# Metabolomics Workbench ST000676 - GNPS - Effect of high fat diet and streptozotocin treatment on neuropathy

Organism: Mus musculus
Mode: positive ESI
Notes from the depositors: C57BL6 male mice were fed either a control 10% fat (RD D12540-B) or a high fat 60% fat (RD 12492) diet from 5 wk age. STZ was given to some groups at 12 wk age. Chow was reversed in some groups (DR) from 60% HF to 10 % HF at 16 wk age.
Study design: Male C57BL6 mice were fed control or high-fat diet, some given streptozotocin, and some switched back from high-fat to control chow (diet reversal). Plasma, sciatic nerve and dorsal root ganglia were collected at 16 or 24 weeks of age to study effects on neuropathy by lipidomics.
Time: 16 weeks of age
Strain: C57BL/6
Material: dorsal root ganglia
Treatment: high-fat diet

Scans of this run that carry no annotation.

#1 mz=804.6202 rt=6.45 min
184.0715 14
339.2916 1
340.3908 2
457.1848 2
504.2972 2
603.6278 3
605.5472 100
605.6077 2
621.4814 3
649.5253 3
744.1543 2
745.4539 2
746.5646 85
761.4194 1

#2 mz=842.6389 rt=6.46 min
184.0719 10
655.5680 2
656.5623 2
657.5699 15
701.5638 2
784.5840 100

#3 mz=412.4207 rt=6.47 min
59.0617 9
60.0458 1
308.3310 2
310.3507 4
324.3162 5
324.3416 7
328.3903 1
336.3685 6
338.3245 1
354.3683 7
356.3482 6
394.4031 21
395.4167 3
412.4217 100

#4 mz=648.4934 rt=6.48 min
257.2021 6
266.2868 2
285.2365 44
364.2670 30
370.4525 3
392.2920 2
408.2494 6
507.4680 22
630.4955 8
648.5005 100

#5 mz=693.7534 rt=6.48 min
184.0724 54
185.0720 8
340.3950 100
578.5209 60
676.5093 2
693.7543 20

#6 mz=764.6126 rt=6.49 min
184.0734 9
253.2541 2
327.2841 2
340.2890 1
579.5350 100
585.5752 1
601.5166 3
623.5012 50
706.5520 2
721.4891 2
721.5155 2
747.6215 1
762.0751 1
764.6193 53

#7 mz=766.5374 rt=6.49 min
184.0732 7
330.2800 1
339.2900 11
625.5197 100
766.5463 69

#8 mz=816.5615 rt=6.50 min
184.0733 5
631.5667 53
675.5350 51
758.5720 6
816.5728 100

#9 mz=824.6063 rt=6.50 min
184.0736 10
625.5165 8
639.5708 1
766.5735 100
824.6139 53

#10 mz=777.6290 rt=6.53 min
184.0743 30
185.0788 6
362.2722 5
390.2615 2
591.5286 9
592.5363 82
605.5508 5
605.5748 2
636.5494 6
637.3953 2
637.5293 2
718.5630 5
718.5802 3
719.5818 100

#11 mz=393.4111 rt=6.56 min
57.0750 1
69.0753 1
71.0870 4
99.0803 1
109.1008 2
149.0217 16
150.0243 10
151.0295 10
167.0290 1
168.0432 2
375.3946 1
376.2546 3
376.2663 2
393.4062 100

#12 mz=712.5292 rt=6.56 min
95.0864 1
323.2523 11
325.2722 29
337.2759 22
337.2942 6
339.2906 3
363.2915 2
376.2636 15
388.2573 11
390.2788 3
571.4963 14
571.5237 9
712.5328 100

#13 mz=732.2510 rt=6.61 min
86.0963 2
124.9994 4
184.0731 100
185.0755 8
590.5118 3
591.5322 4
714.6155 3
729.2741 2
730.2530 2
730.2986 1

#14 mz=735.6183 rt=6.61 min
86.0974 3
124.9995 7
184.0725 100
185.0754 41
479.3329 2
496.3418 2
497.3407 3
733.2274 9

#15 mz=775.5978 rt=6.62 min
293.3023 3
338.3042 5
339.2886 28
340.2925 22
385.2745 86
386.2770 100
390.2763 51
391.2799 41
508.2830 5
509.2842 8
590.5571 4
633.5198 4
634.5268 58
757.5370 9

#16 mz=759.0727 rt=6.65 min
86.0982 2
124.9979 3
166.0619 2
184.0726 100
185.0751 13
698.4632 1
734.5588 5
735.5541 3
735.5803 5
740.6199 2
756.2092 2
756.5497 7
757.5377 3
757.5625 8

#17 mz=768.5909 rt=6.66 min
184.0732 14
579.5339 1
625.5373 1
627.5357 46
760.5867 5
768.5826 100

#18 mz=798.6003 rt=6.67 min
162.9541 1
184.0731 11
363.2933 1
618.5815 1
636.6064 1
655.5740 1
657.5768 2
739.4702 8
780.6292 1
798.5922 100

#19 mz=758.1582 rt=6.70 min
124.9999 3
184.0728 100
185.0751 5
616.5291 1
696.5354 3
696.5652 1
733.6422 4
739.6061 1
755.5979 7
755.6458 2
756.5248 1

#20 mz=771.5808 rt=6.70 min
184.0721 28
262.2534 11
263.2546 7
561.5392 6
572.5433 6
573.5436 27
590.5463 6
591.5533 30
599.4999 8
609.5628 4
630.5509 8
723.4844 8
753.6060 100
760.5822 79

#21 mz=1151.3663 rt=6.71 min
184.0730 6
599.5121 2
723.4796 3
723.5076 2
760.5858 84
760.6517 1
761.5986 3
782.5621 100
783.5717 4
1151.3644 44

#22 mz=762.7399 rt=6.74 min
86.0966 2
124.9988 5
184.0718 100
185.0748 51
186.0764 25
760.1577 9

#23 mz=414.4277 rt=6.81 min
55.0572 1
58.0669 1
85.0630 3
310.3463 22
312.3613 24
312.3888 2
328.3542 23
328.3694 10
356.3897 5
396.4235 33
397.4144 2
414.4272 100

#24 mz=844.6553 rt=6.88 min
184.0730 11
659.5956 6
703.5645 15
786.6014 100

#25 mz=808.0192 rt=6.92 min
184.0743 60
185.0806 6
610.5809 14
625.5049 11
625.5289 7
628.5561 4
628.5835 21
651.5341 80
749.4971 30
749.5333 12
749.5867 100
786.6228 4
788.5994 4
790.6415 62

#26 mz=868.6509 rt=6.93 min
184.0722 10
608.6148 1
624.6262 2
626.6326 3
683.5943 45
727.5749 2
788.6905 2
810.6021 100

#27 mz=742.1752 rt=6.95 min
184.0668 12
264.2673 12
537.5082 8
537.5459 12
601.5175 100
627.5319 63
627.5668 18
683.4764 19
683.5065 49
724.6088 19
725.5309 39

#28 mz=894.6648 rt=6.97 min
184.0722 9
632.6133 2
634.6434 3
650.6464 4
651.6487 2
652.6512 8
709.6140 23
720.5829 2
753.5964 2
796.6671 3
812.6866 2
814.7025 8
836.6154 100
894.6565 40

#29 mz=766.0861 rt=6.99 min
164.0070 11
184.0732 61
185.0783 12
378.2669 11
388.2905 17
603.5384 100
624.5453 22
625.5054 15
625.5269 53
625.5626 51
627.5447 22
628.5262 29
707.5461 97
723.4942 98

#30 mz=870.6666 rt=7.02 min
184.0733 11
628.5258 1
683.5894 2
684.6072 1
685.6129 87
729.5770 1
768.5660 2
811.6066 1
812.6156 100

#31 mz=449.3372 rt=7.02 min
59.0631 47
431.4417 13
449.3379 100

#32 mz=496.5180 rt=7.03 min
59.0639 13
158.1490 2
414.2674 8
438.4673 100
461.4440 8
478.5406 14
479.4518 3
479.4687 8

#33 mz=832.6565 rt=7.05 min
184.0729 13
633.5843 1
649.5131 2
747.6040 1
773.5238 1
774.6028 100
832.6497 37

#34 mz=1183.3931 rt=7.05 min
289.1500 11
716.3845 12
803.4051 13
937.1053 11
993.6520 14
1050.6876 10
1120.3718 31
1120.6729 15
1120.7129 13
1123.7457 11
1139.6932 10
1173.2806 12
1173.7727 9
1183.3855 100

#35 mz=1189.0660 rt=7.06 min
289.1500 9
713.4004 10
716.3785 9
937.6196 8
1087.3461 11
1087.6838 9
1120.3643 24
1120.7015 30
1124.2362 7
1177.7275 8
1179.9241 8
1183.3851 71
1183.7229 100
1189.0592 15

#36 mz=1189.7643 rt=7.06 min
994.6553 7
1051.1948 5
1088.0111 10
1120.6860 6
1121.0310 32
1121.3667 13
1124.2279 4
1140.0284 7
1174.2529 5
1178.3842 9
1183.7063 5
1183.7386 4
1184.0532 100
1184.3947 35

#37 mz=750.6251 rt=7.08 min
184.0730 61
185.0755 31
186.0772 35
313.2740 54
314.2781 54
315.2806 40
361.2733 59
387.2848 22
390.2745 44
551.5082 22
552.5036 48
553.5085 100
571.5204 30
746.6118 30

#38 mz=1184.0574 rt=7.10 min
289.1506 6
614.3400 6
994.1784 7
1050.1830 5
1088.0131 10
1115.0082 4
1120.6919 5
1121.0244 20
1121.0540 6
1121.3445 10
1173.7388 5
1174.2542 6
1178.7086 5
1184.0538 100

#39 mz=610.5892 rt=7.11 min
59.0631 13
252.2704 2
264.2690 8
282.2804 2
311.2629 2
312.2588 2
337.2746 2
338.2736 2
339.2790 2
534.5323 3
574.5499 5
575.4915 8
592.5656 19
610.5890 100

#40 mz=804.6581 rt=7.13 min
184.0736 11
365.2511 1
414.3868 1
414.4109 2
619.5646 4
663.5892 1
703.5593 4
744.4766 1
746.6044 100
804.6528 25

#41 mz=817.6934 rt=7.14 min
116.1443 2
184.0737 21
574.5451 3
632.5617 8
632.5965 2
633.5737 1
754.6257 1
757.4481 1
758.5244 1
759.6347 100
772.6320 3

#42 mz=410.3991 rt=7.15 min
149.0251 3
310.3362 15
310.3517 36
340.3552 18
368.4029 18
393.2906 5
410.3961 100

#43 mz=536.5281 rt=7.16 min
252.2656 2
253.2669 4
254.2753 2
264.2693 18
265.2723 27
266.2735 22
281.0500 1
282.2851 1
283.2830 5
284.2880 3
503.1273 1
506.5000 1
518.5178 6
536.5282 100

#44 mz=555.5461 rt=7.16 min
255.2858 3
264.2644 10
265.2727 33
266.2754 29
267.2793 9
284.2859 7
517.5117 5
519.5188 6
519.5427 6
535.5378 5
535.8698 4
536.5142 4
537.5305 100
555.5484 35

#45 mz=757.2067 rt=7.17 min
264.2718 52
265.2757 58
283.2859 30
564.5694 17
574.5490 19
575.5539 39
576.5610 100
577.5491 31
577.5669 21
578.5826 17
594.5688 65
595.5657 24
595.6052 16
615.5607 15

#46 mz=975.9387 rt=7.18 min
264.2685 15
364.3921 3
382.4049 5
424.4111 100
534.5208 46
534.5571 4
552.5369 25
975.9390 10

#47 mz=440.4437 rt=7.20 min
57.0836 1
59.0515 3
142.1252 1
180.9743 1
336.3577 3
336.3796 1
338.3793 13
352.3992 1
354.3757 5
382.3899 2
382.4074 2
394.4462 2
422.4353 12
440.4464 100

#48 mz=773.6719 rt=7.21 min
184.0737 8
252.2679 2
264.2684 10
265.2717 7
562.5496 1
563.5559 5
574.5535 6
575.5583 30
577.5715 4
592.5654 7
593.5693 36
611.5803 4
754.6208 1
755.6221 100

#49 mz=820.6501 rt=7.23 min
184.0738 13
635.5933 6
679.5698 15
762.5971 100

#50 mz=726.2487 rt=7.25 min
337.2719 35
339.2799 25
339.2975 100
364.2553 24
388.2577 12
390.2690 49
585.4959 8
585.5438 51
683.4987 41

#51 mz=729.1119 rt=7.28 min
265.2523 2
292.2995 5
305.2835 2
337.2725 4
339.2893 100
340.2930 26
390.2765 50
391.2804 14
462.2979 6
463.3010 2
587.5391 23
588.5429 16
710.5462 3
711.5522 2

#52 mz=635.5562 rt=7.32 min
263.2358 3
335.2583 16
336.2564 15
337.2738 28
338.2776 32
339.2692 2
339.2911 19
340.2888 17
340.3135 2
526.4785 2
600.5056 100
617.5154 3
618.5197 70
618.5573 9

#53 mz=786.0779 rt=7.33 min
86.0990 2
124.9988 3
184.0725 100
576.5729 2
724.5680 2
767.6169 2
767.6451 5
767.6874 2
783.5973 1
783.6469 2

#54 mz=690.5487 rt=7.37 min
285.2427 3
299.2557 24
313.2729 18
313.2964 3
378.2719 6
378.2875 4
392.2878 22
392.3174 6
406.3156 2
422.2628 4
549.5034 5
549.5366 14
575.4885 2
690.5449 100

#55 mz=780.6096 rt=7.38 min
245.2264 1
262.2531 5
387.2879 1
388.2911 2
389.2952 2
391.2981 1
392.2934 1
393.2975 1
588.5765 1
600.5691 12
602.5764 1
618.5843 6
639.5706 41
780.6176 100

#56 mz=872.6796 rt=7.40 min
184.0729 3
349.3460 1
352.2867 1
687.6271 100
789.6212 1
814.6336 24

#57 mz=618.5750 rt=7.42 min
245.2257 4
255.2238 4
262.2499 19
264.2664 6
269.2469 8
283.2601 2
283.2742 3
290.2896 3
340.3742 2
340.3897 6
588.5684 8
600.5719 26
601.4833 10
618.5778 100

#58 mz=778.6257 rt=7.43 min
184.0743 4
294.3141 4
307.2984 4
361.2723 9
387.2894 100
389.3044 18
390.2755 8
392.2923 47
418.3109 5
510.3000 7
637.5524 48
760.5721 6

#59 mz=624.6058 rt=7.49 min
59.0628 6
250.2511 5
264.2722 12
282.2865 5
327.2524 6
353.2754 4
379.2826 9
519.4456 5
548.5419 3
588.5818 8
589.5011 4
606.5362 2
606.5826 34
624.6131 100

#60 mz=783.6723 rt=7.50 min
184.0723 1
262.2530 13
263.2561 9
264.2678 1
280.2629 1
573.5811 2
584.5742 2
585.5794 10
587.5989 2
602.5922 6
603.5900 36
621.5987 5
764.6501 1
765.6455 100
